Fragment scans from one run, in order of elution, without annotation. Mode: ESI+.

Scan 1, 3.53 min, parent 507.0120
132.048 56
145.064 46
168.017 55
169.952 45
179.147 45
180.033 228
181.042 46
181.121 46
182.031 65
201.995 53
203.989 126
216.011 1000
217.014 112
218.008 871
219.014 67
220.004 322
233.114 67
257.067 47
276.034 121
278.032 80
293.066 48
394.867 48
470.011 47
471.036 102
472.040 64
473.026 62
505.012 415
507.009 370

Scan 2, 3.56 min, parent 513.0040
130.041 88
145.063 44
146.076 45
167.065 44
168.015 53
180.034 117
182.030 186
184.029 73
205.987 102
207.993 48
216.011 175
218.007 1000
219.012 199
220.004 766
221.007 210
222.002 137
223.003 47
232.149 41
278.032 74
289.134 44
314.066 64
443.036 49
473.038 45
475.030 135
477.030 43
510.009 152
511.008 493
513.008 136

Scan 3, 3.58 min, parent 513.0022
146.056 40
180.033 63
182.030 163
183.033 28
184.027 65
203.993 44
205.989 38
207.980 33
216.011 198
217.008 48
218.007 1000
219.013 197
220.005 938
221.009 105
222.000 142
223.003 32
237.117 29
278.021 28
280.025 50
473.029 64
474.038 40
475.032 71
476.035 36
479.957 30
509.007 34
510.014 176
511.005 704
513.002 183

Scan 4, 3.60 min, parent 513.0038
180.033 74
181.043 31
182.031 125
184.026 46
203.791 30
203.993 46
205.006 27
205.126 27
205.988 47
216.008 82
217.014 26
218.007 745
219.012 170
220.004 1000
221.007 197
222.002 186
223.000 42
268.900 28
271.131 34
279.029 34
359.187 27
361.155 38
476.097 33
477.025 29
510.012 56
511.008 717
511.227 32
513.007 196

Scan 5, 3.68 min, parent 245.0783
97.970 68
116.004 73
123.124 71
140.141 74
150.065 70
164.060 71
165.086 74
165.985 67
167.071 64
169.999 73
171.080 76
173.132 70
175.055 84
175.144 81
177.088 73
184.971 78
187.113 84
194.120 70
197.054 71
197.096 65
199.079 78
203.104 458
204.112 137
222.090 70
223.090 68
227.116 80
243.093 71
245.077 1000

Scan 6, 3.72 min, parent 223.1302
107.081 73
121.028 55
121.101 54
122.031 54
123.011 73
123.045 64
131.055 58
149.023 1000
150.028 149
151.030 48
152.950 48
158.196 62
158.971 86
159.006 63
160.909 55
161.098 54
162.945 78
165.089 51
172.097 55
177.054 349
179.006 56
179.107 51
180.075 47
181.067 60
184.052 59
193.062 58
205.123 51
221.150 107

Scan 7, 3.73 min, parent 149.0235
95.045 123
105.950 75
109.021 75
111.969 85
113.959 92
116.005 198
120.093 88
121.026 239
122.018 68
123.964 64
124.013 70
125.011 81
126.010 94
130.009 81
130.038 79
130.966 83
132.005 211
134.915 77
141.135 83
142.167 112
145.922 97
147.134 88
149.023 1000

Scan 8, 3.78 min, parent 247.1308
143.080 49
147.108 54
157.102 59
159.061 49
159.116 43
162.943 52
162.978 49
166.965 69
166.994 44
168.921 47
168.991 76
176.078 42
177.088 51
183.138 50
184.970 47
191.096 77
192.085 49
203.107 91
205.104 65
214.101 52
217.026 53
219.089 52
224.034 49
225.953 52
236.118 45
245.077 330
245.113 51
247.130 1000

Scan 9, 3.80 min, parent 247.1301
126.097 80
140.143 261
142.027 77
150.048 109
151.081 86
153.072 75
154.021 75
158.114 98
163.978 73
166.994 104
176.078 86
180.027 88
183.087 96
184.978 91
189.103 88
193.976 86
199.984 79
201.081 91
204.106 98
213.057 86
216.086 86
224.979 114
227.116 98
235.155 79
245.078 250
245.100 189
245.151 77
247.130 1000

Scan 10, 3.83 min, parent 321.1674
83.923 77
97.028 73
147.120 89
162.973 151
163.975 66
180.980 66
187.111 75
199.172 76
201.084 69
203.135 67
219.092 79
223.093 75
240.835 69
240.990 192
241.989 70
244.905 65
245.079 291
246.084 65
251.092 77
271.121 70
275.101 75
279.100 83
282.141 86
291.120 76
303.153 70
319.184 70
319.216 79
321.167 1000

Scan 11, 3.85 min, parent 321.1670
121.063 42
149.101 50
162.971 77
162.996 43
176.014 42
180.983 122
183.079 64
187.119 43
193.062 42
209.152 42
211.025 42
240.983 67
242.987 58
245.077 173
245.147 46
245.937 43
247.093 48
259.001 45
263.087 42
263.953 41
275.164 44
292.126 42
294.936 43
303.210 45
319.151 50
319.188 41
319.225 94
321.166 1000

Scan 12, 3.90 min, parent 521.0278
147.125 60
164.923 61
180.034 70
181.035 68
182.029 135
184.032 67
185.091 56
216.010 872
217.016 86
218.007 1000
219.008 105
220.005 229
220.179 57
365.385 60
393.361 74
395.488 85
411.932 55
419.295 58
441.296 75
442.981 67
454.512 71
459.891 60
486.060 56
498.490 141
507.500 179
509.454 56
519.025 152
521.028 472

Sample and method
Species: Cyanobacteria
Acquired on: maXis
Preparation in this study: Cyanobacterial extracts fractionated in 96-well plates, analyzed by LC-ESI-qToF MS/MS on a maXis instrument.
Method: LC-ESI-qToF MS/MS, maXis
Project: Cyanobacteria
MassIVE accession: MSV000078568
